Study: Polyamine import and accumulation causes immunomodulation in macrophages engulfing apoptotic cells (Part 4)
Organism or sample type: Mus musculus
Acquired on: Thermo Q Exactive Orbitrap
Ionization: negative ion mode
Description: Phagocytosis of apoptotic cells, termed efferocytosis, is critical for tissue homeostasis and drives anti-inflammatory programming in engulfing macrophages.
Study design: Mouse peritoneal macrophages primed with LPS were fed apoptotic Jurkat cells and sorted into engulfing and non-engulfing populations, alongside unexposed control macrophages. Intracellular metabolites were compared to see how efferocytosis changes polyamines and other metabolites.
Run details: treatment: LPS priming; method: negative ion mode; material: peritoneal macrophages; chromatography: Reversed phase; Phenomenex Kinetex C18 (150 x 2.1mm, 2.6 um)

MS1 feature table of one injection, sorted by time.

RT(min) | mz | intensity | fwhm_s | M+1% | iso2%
0.69 | 710.968 | 1.3e5 | 7 | - | -
0.69 | 546.962 | 1.2e5 | 6 | - | -
0.69 | 567.985 | 1.1e5 | 5 | - | -
0.69 | 614.986 | 1.0e5 | 4 | 53 | -
0.69 | 792.971 | 9.9e4 | 9 | - | -
0.69 | 591.024 | 9.5e4 | 4 | - | -
0.69 | 903.006 | 8.1e4 | 7 | - | -
0.69 | 278.986 | 7.7e4 | 8 | - | -
0.69 | 553.011 | 6.9e4 | 4 | - | -
0.69 | 577.009 | 6.7e4 | 4 | - | -
0.69 | 382.956 | 6.6e4 | 5 | - | -
0.69 | 613.960 | 6.3e4 | 3 | - | -
0.69 | 695.962 | 5.8e4 | 4 | - | -
0.69 | 830.949 | 5.8e4 | 3 | - | -
0.69 | 764.975 | 4.8e4 | 4 | - | -
0.69 | 182.988 | 4.6e4 | 5 | - | -
0.69 | 598.954 | 4.5e4 | 3 | - | -
0.69 | 751.966 | 4.2e4 | 6 | - | -
0.69 | 926.966 | 4.1e4 | 4 | - | -
0.69 | 668.956 | 3.5e4 | 3 | - | -
0.69 | 732.492 | 2.4e4 | 5 | - | -
0.70 | 628.964 | 1.0e5 | 9 | - | -
0.70 | 152.977 | 8.1e4 | 6 | - | -
0.70 | 601.979 | 7.1e4 | 7 | - | -
0.70 | 442.991 | 6.5e4 | 7 | - | -
0.70 | 912.951 | 5.7e4 | 4 | - | -
0.70 | 970.992 | 5.6e4 | 11 | - | -
0.70 | 778.992 | 5.3e4 | 3 | - | -
0.70 | 635.972 | 5.1e4 | 6 | - | -
0.70 | 171.001 | 4.8e4 | 7 | - | -
0.70 | 508.964 | 4.6e4 | 8 | - | -
0.70 | 580.975 | 4.0e4 | 3 | - | -
0.70 | 532.946 | 2.4e4 | 4 | - | -
0.70 | 129.004 | 1.6e5 | 17 | - | -
0.70 | 225.023 | 9.1e4 | 15 | - | -
0.70 | 649.988 | 7.6e4 | 8 | - | -
0.70 | 533.990 | 4.9e4 | 4 | - | -
0.70 | 590.966 | 4.9e4 | 7 | - | -
0.70 | 669.961 | 4.2e4 | 5 | - | -
0.70 | 546.981 | 3.9e4 | 3 | - | -
0.70 | 553.969 | 3.7e4 | 7 | - | -
0.70 | 860.955 | 3.7e4 | 12 | - | -
0.70 | 691.491 | 2.5e4 | 8 | - | -
0.71 | 606.952 | 3.2e4 | 3 | - | -
0.71 | 874.974 | 7.8e4 | 12 | - | -
0.71 | 346.974 | 4.9e4 | 8 | - | -
0.71 | 697.997 | 3.8e4 | 6 | - | -
0.71 | 647.952 | 3.6e4 | 5 | - | -
0.71 | 698.982 | 2.9e4 | 10 | - | -
0.72 | 683.981 | 6.8e4 | 8 | - | -
0.72 | 479.978 | 1.9e4 | 3 | - | -
0.73 | 765.984 | 5.2e4 | 7 | - | -
0.73 | 736.964 | 4.0e4 | 6 | - | -
0.73 | 772.993 | 3.9e4 | 8 | - | -
0.74 | 754.973 | 2.5e4 | 4 | - | -
0.74 | 384.971 | 2.0e4 | 4 | - | -
0.75 | 888.989 | 1.2e5 | 9 | - | -
0.75 | 758.977 | 4.4e4 | 13 | - | -
0.75 | 717.973 | 3.9e4 | 8 | - | -
0.75 | 746.994 | 3.7e4 | 11 | - | -
0.75 | 631.000 | 2.4e4 | 3 | - | -
0.75 | 290.990 | 2.4e4 | 5 | - | -
0.75 | 169.011 | 2.0e4 | 15 | - | -
0.75 | 731.990 | 5.1e4 | 6 | - | -
0.75 | 787.996 | 3.6e4 | 6 | - | -
0.75 | 862.990 | 2.9e4 | 6 | - | -
0.75 | 807.989 | 2.6e4 | 5 | - | -
0.75 | 171.138 | 2.5e4 | 5 | - | -
0.75 | 657.975 | 2.4e4 | 6 | - | -
0.76 | 922.982 | 2.6e4 | 2 | - | -
0.76 | 799.977 | 2.4e4 | 9 | - | -
0.76 | 650.490 | 2.4e4 | 4 | - | -
0.76 | 937.982 | 1.8e4 | 5 | - | -
0.76 | 658.953 | 4.7e4 | 6 | - | -
0.76 | 740.956 | 4.5e4 | 12 | - | -
0.76 | 720.010 | 4.2e4 | 9 | - | -
0.76 | 664.988 | 3.9e4 | 10 | - | -
0.76 | 904.964 | 3.6e4 | 10 | - | -
0.76 | 223.030 | 3.3e4 | 3 | - | -
0.76 | 672.969 | 3.2e4 | 5 | - | -
0.76 | 847.986 | 3.2e4 | 8 | - | -
0.76 | 814.976 | 3.1e4 | 9 | - | -
0.76 | 866.984 | 2.8e4 | 8 | - | -
0.76 | 810.004 | 2.4e4 | 7 | - | -
0.76 | 636.951 | 2.4e4 | 3 | - | -
0.76 | 638.007 | 2.4e4 | 9 | - | -
0.76 | 854.995 | 2.3e4 | 2 | - | -
0.76 | 754.506 | 2.1e4 | 4 | - | -
0.76 | 725.484 | 2.0e4 | 3 | - | -
0.76 | 169.061 | 1.7e4 | 4 | - | -
0.76 | 713.505 | 1.6e4 | 2 | - | -
0.76 | 514.951 | 1.5e4 | 2 | - | -
0.77 | 956.975 | 5.6e4 | 8 | - | -
0.77 | 836.980 | 3.7e4 | 7 | - | -
0.77 | 195.996 | 3.5e4 | 5 | - | -
0.77 | 840.978 | 2.8e4 | 7 | - | -
0.77 | 777.964 | 2.2e4 | 3 | - | -
0.77 | 322.995 | 2.1e4 | 12 | - | -
0.77 | 675.022 | 1.7e4 | 6 | - | -
0.77 | 76.256 | 1.6e4 | 6 | - | -
0.78 | 836.006 | 3.7e4 | 6 | - | -
0.78 | 372.986 | 1.6e4 | 5 | - | -
0.79 | 554.990 | 1.9e4 | 7 | - | -
0.79 | 141.027 | 5.6e4 | 8 | - | -
0.79 | 713.002 | 4.7e4 | 9 | - | -
0.79 | 911.000 | 2.8e4 | 6 | - | -
0.79 | 877.009 | 2.4e4 | 6 | - | -
0.79 | 903.995 | 2.4e4 | 3 | - | -
0.80 | 843.996 | 3.1e4 | 4 | - | -
0.80 | 76.002 | 2.7e4 | 11 | - | -
0.80 | 691.971 | 2.6e4 | 8 | - | -
0.80 | 747.973 | 2.1e4 | 2 | - | -
0.80 | 593.020 | 1.7e4 | 5 | - | -
0.82 | 223.030 | 3.0e4 | 3 | - | -
0.82 | 703.027 | 2.3e4 | 8 | - | -
0.82 | 689.011 | 1.5e4 | 4 | - | -
0.82 | 754.995 | 4.9e4 | 6 | - | -
0.82 | 869.998 | 3.2e4 | 8 | 60 | -
0.82 | 817.016 | 2.2e4 | 6 | - | -
0.82 | 140.985 | 2.2e4 | 2 | - | -
0.82 | 896.978 | 2.1e4 | 6 | - | -
0.82 | 127.007 | 2.0e4 | 4 | - | -
0.83 | 769.009 | 1.1e5 | 9 | 24 | -
0.83 | 590.988 | 1.1e5 | 10 | - | -
0.83 | 732.972 | 4.8e4 | 4 | - | -
0.83 | 679.009 | 4.4e4 | 3 | - | -
0.83 | 813.015 | 4.4e4 | 8 | - | -
0.83 | 305.041 | 3.7e4 | 5 | - | -
0.83 | 822.960 | 3.6e4 | 12 | - | -
0.83 | 672.002 | 3.6e4 | 5 | - | -
0.83 | 322.000 | 3.5e4 | 11 | - | -
0.83 | 735.014 | 2.9e4 | 3 | - | -
0.83 | 892.009 | 2.5e4 | 4 | - | -
0.83 | 68.781 | 2.4e4 | 8 | - | -
0.83 | 776.015 | 2.3e4 | 2 | - | -
0.83 | 742.022 | 2.2e4 | 3 | - | -
0.83 | 277.987 | 2.2e4 | 12 | - | -
0.83 | 291.024 | 2.0e4 | 3 | - | -
0.83 | 211.008 | 2.0e4 | 9 | - | -
0.83 | 643.983 | 2.0e4 | 4 | - | -
0.83 | 832.012 | 1.9e4 | 4 | - | -
0.83 | 510.980 | 1.9e4 | 3 | - | -
0.83 | 104.034 | 1.7e4 | 2 | - | -
0.83 | 493.993 | 1.7e4 | 4 | - | -
0.83 | 158.938 | 1.6e4 | 2 | - | -
0.84 | 716.996 | 1.1e5 | 9 | 19 | -
0.84 | 797.041 | 1.1e5 | 10 | 21 | -
0.84 | 851.012 | 7.9e4 | 8 | 27 | -
0.84 | 879.044 | 5.8e4 | 8 | - | -
0.84 | 404.003 | 4.8e4 | 14 | - | -
0.84 | 947.030 | 4.7e4 | 6 | - | -
0.84 | 130.086 | 4.7e4 | 8 | - | -
0.84 | 836.994 | 4.4e4 | 2 | - | -
0.84 | 877.990 | 3.8e4 | 4 | - | -
0.84 | 795.007 | 3.6e4 | 3 | - | -
0.84 | 828.997 | 3.4e4 | 11 | - | -
0.84 | 471.990 | 3.3e4 | 6 | - | -
0.84 | 802.013 | 3.2e4 | 8 | - | -
0.84 | 918.986 | 3.1e4 | 7 | - | -
0.84 | 387.000 | 2.9e4 | 9 | - | -
0.84 | 713.504 | 2.8e4 | 2 | - | -
0.84 | 673.994 | 2.7e4 | 5 | - | -
0.84 | 99.976 | 2.7e4 | 5 | - | -
0.84 | 70.338 | 2.4e4 | 8 | - | -
0.84 | 631.000 | 2.3e4 | 5 | - | -
0.84 | 906.028 | 2.1e4 | 2 | - | -
0.84 | 749.031 | 2.1e4 | 4 | - | -
0.84 | 899.019 | 2.0e4 | 4 | - | -
0.84 | 873.014 | 1.8e4 | 2 | - | -
0.84 | 661.007 | 1.6e4 | 3 | - | -
0.84 | 948.986 | 1.6e4 | 3 | - | -
0.84 | 679.989 | 1.3e4 | 5 | - | -
0.84 | 754.004 | 3.5e4 | 11 | - | -
0.84 | 761.011 | 3.4e4 | 4 | - | -
0.84 | 940.020 | 1.8e4 | 3 | - | -
0.84 | 790.033 | 1.7e4 | 3 | - | -
0.85 | 731.012 | 9.6e4 | 8 | 21 | -
0.85 | 865.028 | 9.5e4 | 9 | - | -
0.85 | 705.993 | 4.4e4 | 11 | - | -
0.85 | 824.026 | 2.9e4 | 4 | - | -
0.85 | 858.018 | 2.7e4 | 5 | - | -
0.85 | 509.988 | 2.2e4 | 10 | - | -
0.85 | 591.992 | 2.1e4 | 5 | - | -
0.85 | 961.045 | 2.0e4 | 7 | - | -
0.85 | 768.019 | 1.7e4 | 2 | - | -
0.85 | 195.983 | 1.4e4 | 3 | - | -
0.85 | 761.992 | 3.2e4 | 7 | - | -
0.86 | 933.015 | 4.7e4 | 5 | - | -
0.87 | 620.978 | 1.1e5 | 7 | - | -
0.87 | 538.975 | 1.1e5 | 10 | 18 | -
0.87 | 672.993 | 9.5e4 | 7 | - | -
0.87 | 238.993 | 7.9e4 | 15 | - | -
0.87 | 702.981 | 7.9e4 | 8 | - | -
0.87 | 798.999 | 6.5e4 | 6 | - | -
0.87 | 784.983 | 5.7e4 | 2 | - | -
0.87 | 486.006 | 5.5e4 | 8 | - | -
0.87 | 650.967 | 4.4e4 | 5 | - | -
0.87 | 582.980 | 4.3e4 | 2 | - | -
0.87 | 158.988 | 4.1e4 | 7 | - | -
0.87 | 881.001 | 3.9e4 | 6 | - | -
